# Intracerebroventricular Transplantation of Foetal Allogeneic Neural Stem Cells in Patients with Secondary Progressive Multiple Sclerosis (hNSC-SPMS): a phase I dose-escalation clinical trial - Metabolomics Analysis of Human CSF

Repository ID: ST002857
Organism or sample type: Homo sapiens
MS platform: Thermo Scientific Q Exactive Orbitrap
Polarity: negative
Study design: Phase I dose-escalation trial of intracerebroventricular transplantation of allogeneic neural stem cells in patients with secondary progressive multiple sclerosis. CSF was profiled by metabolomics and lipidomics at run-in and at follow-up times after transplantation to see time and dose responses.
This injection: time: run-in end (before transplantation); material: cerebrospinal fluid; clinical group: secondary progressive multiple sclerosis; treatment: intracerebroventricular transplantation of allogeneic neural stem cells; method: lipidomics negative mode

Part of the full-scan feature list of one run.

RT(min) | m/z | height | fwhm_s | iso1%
1.83 | 134.0348 | 8.1e3 | 3 | -
1.84 | 265.1481 | 8.4e4 | 12 | -
1.84 | 293.1800 | 3.3e4 | 4 | -
1.84 | 283.1556 | 1.2e4 | 5 | -
1.84 | 315.0217 | 1.1e4 | 8 | -
1.84 | 191.1072 | 1.0e4 | 3 | -
1.84 | 237.1358 | 9.6e3 | 3 | -
1.84 | 254.1510 | 8.4e3 | 2 | -
1.85 | 226.9868 | 1.3e4 | 10 | -
1.85 | 445.1999 | 1.2e4 | 3 | -
1.85 | 185.0814 | 9.9e3 | 3 | -
1.85 | 294.1462 | 1.0e4 | 2 | -
1.85 | 167.1180 | 8.8e3 | 8 | -
1.86 | 326.1878 | 6.4e4 | 6 | -
1.86 | 429.3008 | 3.1e4 | 6 | -
1.86 | 254.2205 | 9.4e3 | 5 | -
1.86 | 172.1416 | 7.4e3 | 5 | -
1.86 | 168.0018 | 1.5e4 | 28 | -
1.86 | 227.0289 | 1.1e4 | 2 | -
1.86 | 139.0502 | 8.8e3 | 4 | -
1.86 | 261.1457 | 8.7e3 | 3 | -
1.86 | 171.0767 | 8.4e3 | 8 | -
1.87 | 250.1449 | 1.8e4 | 8 | -
1.87 | 327.1805 | 1.3e4 | 4 | -
1.87 | 182.1178 | 1.3e4 | 26 | -
1.87 | 126.0548 | 1.2e4 | 7 | -
1.87 | 178.8581 | 1.0e4 | 5 | -
1.87 | 130.0861 | 7.9e3 | 4 | -
1.88 | 169.0610 | 1.3e4 | 6 | -
1.88 | 155.0704 | 1.0e4 | 7 | -
1.88 | 320.1979 | 9.4e3 | 2 | -
1.88 | 136.0504 | 9.2e3 | 4 | -
1.88 | 305.2160 | 1.4e4 | 7 | -
1.88 | 327.1926 | 1.3e4 | 25 | -
1.88 | 421.1870 | 1.3e4 | 19 | -
1.88 | 142.0863 | 1.2e4 | 9 | -
1.88 | 143.9903 | 1.1e4 | 7 | -
1.88 | 145.0859 | 9.0e3 | 6 | -
1.89 | 224.0320 | 9.4e4 | 3 | -
1.89 | 360.0847 | 1.5e4 | 3 | -
1.89 | 223.1198 | 1.5e4 | 7 | -
1.89 | 279.1637 | 1.3e4 | 6 | -
1.89 | 417.3224 | 1.2e4 | 4 | -
1.89 | 142.0498 | 8.5e3 | 5 | -
1.89 | 243.1353 | 8.3e3 | 4 | -
1.90 | 283.2283 | 1.7e4 | 21 | -
1.90 | 351.0523 | 1.2e4 | 4 | -
1.90 | 239.2014 | 1.2e4 | 9 | -
1.90 | 671.0997 | 1.1e4 | 10 | -
1.90 | 295.2283 | 1.1e4 | 12 | -
1.90 | 239.8713 | 1.1e4 | 4 | -
1.90 | 238.9898 | 9.7e3 | 6 | -
1.90 | 182.1009 | 8.1e3 | 2 | -
1.90 | 201.1127 | 7.6e3 | 3 | -
1.90 | 139.0753 | 7.0e3 | 4 | -
1.90 | 524.1360 | 1.2e4 | 4 | -
1.90 | 206.1294 | 1.1e4 | 5 | -
1.90 | 655.1589 | 8.6e3 | 4 | -
1.91 | 277.1843 | 6.5e4 | 17 | -
1.91 | 374.0999 | 1.7e4 | 9 | -
1.91 | 489.2493 | 1.4e4 | 7 | -
1.91 | 179.0931 | 1.2e4 | 5 | -
1.91 | 283.9950 | 1.1e4 | 3 | -
1.91 | 186.1573 | 1.1e4 | 8 | -
1.91 | 218.1295 | 1.1e4 | 3 | -
1.91 | 240.1607 | 1.1e4 | 7 | -
1.91 | 191.1071 | 1.0e4 | 5 | -
1.91 | 221.0486 | 8.9e3 | 2 | -
1.91 | 270.1544 | 8.8e3 | 2 | -
1.91 | 214.1084 | 8.1e3 | 3 | -
1.91 | 237.0437 | 8.1e3 | 3 | -
1.91 | 274.1665 | 7.1e3 | 2 | -
1.92 | 168.0769 | 1.1e4 | 16 | -
1.92 | 202.1442 | 8.6e3 | 3 | -
1.93 | 273.1360 | 1.0e4 | 3 | -
1.93 | 375.0609 | 9.3e3 | 4 | -
1.93 | 249.1356 | 1.4e4 | 3 | -
1.93 | 313.1766 | 1.2e4 | 5 | -
1.93 | 185.0814 | 1.2e4 | 5 | -
1.93 | 263.1404 | 1.2e4 | 3 | -
1.93 | 227.0286 | 1.0e4 | 4 | -
1.93 | 353.2003 | 9.4e3 | 3 | -
1.94 | 254.9976 | 1.1e4 | 3 | -
1.94 | 244.1555 | 1.1e4 | 13 | -
1.94 | 463.0581 | 1.1e4 | 2 | -
1.94 | 175.1332 | 8.7e3 | 2 | -
1.95 | 239.0232 | 3.1e4 | 14 | -
1.95 | 391.0195 | 3.0e4 | 3 | -
1.95 | 329.0734 | 1.1e4 | 3 | -
1.95 | 139.0502 | 8.6e3 | 2 | -
1.96 | 307.1916 | 6.2e4 | 5 | 17
1.96 | 409.2362 | 1.6e4 | 2 | -
1.96 | 187.0970 | 1.5e4 | 31 | -
1.96 | 173.0813 | 1.1e4 | 6 | -
1.97 | 229.1092 | 1.4e4 | 28 | -
1.98 | 423.0741 | 1.0e5 | 2 | 23
1.98 | 152.0049 | 9.1e4 | 4 | -
1.98 | 469.0875 | 6.2e4 | 3 | 35
1.98 | 152.9671 | 6.2e4 | 5 | -
1.98 | 433.1024 | 4.6e4 | 4 | -
1.98 | 247.0312 | 3.8e4 | 3 | -
1.98 | 202.0289 | 3.5e4 | 12 | -
1.98 | 133.9847 | 3.0e4 | 3 | -
1.98 | 213.0252 | 2.1e4 | 7 | -
1.98 | 259.1194 | 2.1e4 | 5 | -
1.98 | 151.9873 | 1.6e4 | 3 | -
1.98 | 322.1776 | 1.4e4 | 25 | -
1.98 | 596.1013 | 1.3e4 | 8 | -
1.98 | 129.0545 | 1.3e4 | 31 | -
1.98 | 222.1133 | 9.8e3 | 2 | -
1.98 | 165.2617 | 1.2e5 | 4 | -
1.98 | 387.0975 | 1.1e5 | 4 | 21
1.98 | 210.0659 | 8.4e4 | 3 | -
1.98 | 247.0439 | 4.9e4 | 4 | -
1.98 | 225.0616 | 4.7e4 | 4 | -
1.98 | 169.0337 | 3.1e4 | 4 | -
1.98 | 309.1746 | 2.7e4 | 6 | -
1.98 | 168.0188 | 2.0e4 | 5 | -
1.98 | 236.9711 | 1.8e4 | 12 | -
1.98 | 288.1819 | 1.8e4 | 8 | -
1.98 | 301.1445 | 1.6e4 | 20 | -
1.98 | 152.0119 | 1.3e4 | 3 | -
1.99 | 226.9866 | 1.0e5 | 4 | -
1.99 | 304.9647 | 9.7e4 | 3 | -
1.99 | 345.0320 | 6.1e4 | 4 | -
1.99 | 420.0511 | 5.1e4 | 3 | -
1.99 | 164.8168 | 5.0e4 | 3 | -
1.99 | 164.8204 | 4.9e4 | 3 | -
1.99 | 287.0447 | 4.0e4 | 4 | -
1.99 | 493.1241 | 3.6e4 | 4 | -
1.99 | 232.9245 | 3.1e4 | 2 | -
1.99 | 477.0926 | 3.0e4 | 3 | -
1.99 | 507.0306 | 2.7e4 | 3 | -
1.99 | 527.0207 | 2.5e4 | 5 | -
1.99 | 564.9562 | 2.2e4 | 6 | -
1.99 | 345.0680 | 2.1e4 | 4 | -
1.99 | 519.1036 | 1.9e4 | 6 | -
1.99 | 222.6822 | 1.6e4 | 3 | -
1.99 | 701.3334 | 1.5e4 | 4 | -
1.99 | 183.1020 | 1.5e4 | 37 | -
1.99 | 417.2106 | 1.3e4 | 6 | -
1.99 | 169.0610 | 1.2e4 | 5 | -
2.00 | 301.0059 | 1.2e5 | 12 | 27
2.00 | 319.0334 | 1.1e5 | 3 | -
2.00 | 505.0520 | 1.1e5 | 3 | 36
2.00 | 419.0507 | 1.1e5 | 3 | -
2.00 | 429.0462 | 9.3e4 | 3 | 22
2.00 | 479.1086 | 9.2e4 | 4 | 32
2.00 | 457.0641 | 7.1e4 | 3 | -
2.00 | 244.9973 | 6.8e4 | 3 | -
2.00 | 509.0101 | 5.8e4 | 2 | -
2.00 | 595.1010 | 5.5e4 | 3 | -
2.00 | 208.9755 | 5.2e4 | 4 | -
2.00 | 471.0662 | 5.1e4 | 3 | -
2.00 | 173.0243 | 4.6e4 | 4 | -
2.00 | 566.9565 | 4.6e4 | 3 | -
2.00 | 137.0264 | 4.3e4 | 3 | -
2.00 | 507.1395 | 3.3e4 | 4 | -
2.00 | 397.0663 | 3.3e4 | 4 | -
2.00 | 550.9615 | 3.2e4 | 9 | -
2.00 | 565.9565 | 3.1e4 | 3 | -
2.00 | 488.1088 | 3.1e4 | 4 | -
2.00 | 284.9919 | 2.9e4 | 4 | -
2.00 | 489.0014 | 2.6e4 | 6 | -
2.00 | 302.9852 | 2.4e4 | 7 | -
2.00 | 228.9658 | 2.4e4 | 3 | -
2.00 | 421.0481 | 2.4e4 | 4 | -
2.00 | 465.0933 | 2.2e4 | 4 | -
2.00 | 174.1127 | 2.1e4 | 20 | -
2.00 | 439.0765 | 2.1e4 | 4 | -
2.00 | 360.9723 | 2.0e4 | 6 | -
2.00 | 489.1099 | 2.0e4 | 4 | -
2.00 | 279.1639 | 1.9e4 | 4 | -
2.00 | 215.0045 | 1.8e4 | 2 | -
2.00 | 200.1287 | 1.8e4 | 16 | -
2.00 | 490.9993 | 1.7e4 | 7 | -
2.00 | 562.9558 | 1.6e4 | 3 | -
2.00 | 238.1559 | 1.5e4 | 29 | -
2.01 | 159.9465 | 1.1e5 | 6 | -
2.01 | 389.8799 | 1.1e5 | 2 | -
2.01 | 316.0575 | 8.8e4 | 5 | -
2.01 | 454.0689 | 8.2e4 | 4 | 40
2.01 | 179.9062 | 7.7e4 | 5 | -
2.01 | 313.6584 | 6.1e4 | 2 | -
2.01 | 297.5827 | 5.0e4 | 4 | -
2.01 | 388.2693 | 5.0e4 | 2 | -
2.01 | 271.2282 | 3.8e4 | 41 | -
2.01 | 312.4971 | 3.6e4 | 3 | -
2.01 | 154.9463 | 3.0e4 | 4 | -
2.01 | 563.9573 | 2.8e4 | 3 | -
2.01 | 158.8593 | 2.4e4 | 6 | -
2.01 | 349.0552 | 2.4e4 | 8 | -
2.01 | 237.1243 | 2.4e4 | 13 | -
2.01 | 560.9568 | 2.4e4 | 3 | -
2.01 | 434.3205 | 2.2e4 | 7 | -
2.01 | 312.5051 | 2.1e4 | 3 | -
2.01 | 213.1241 | 1.9e4 | 41 | -
2.01 | 194.1180 | 1.9e4 | 28 | -
2.01 | 581.1039 | 1.9e4 | 6 | -
2.01 | 548.9618 | 1.9e4 | 5 | -
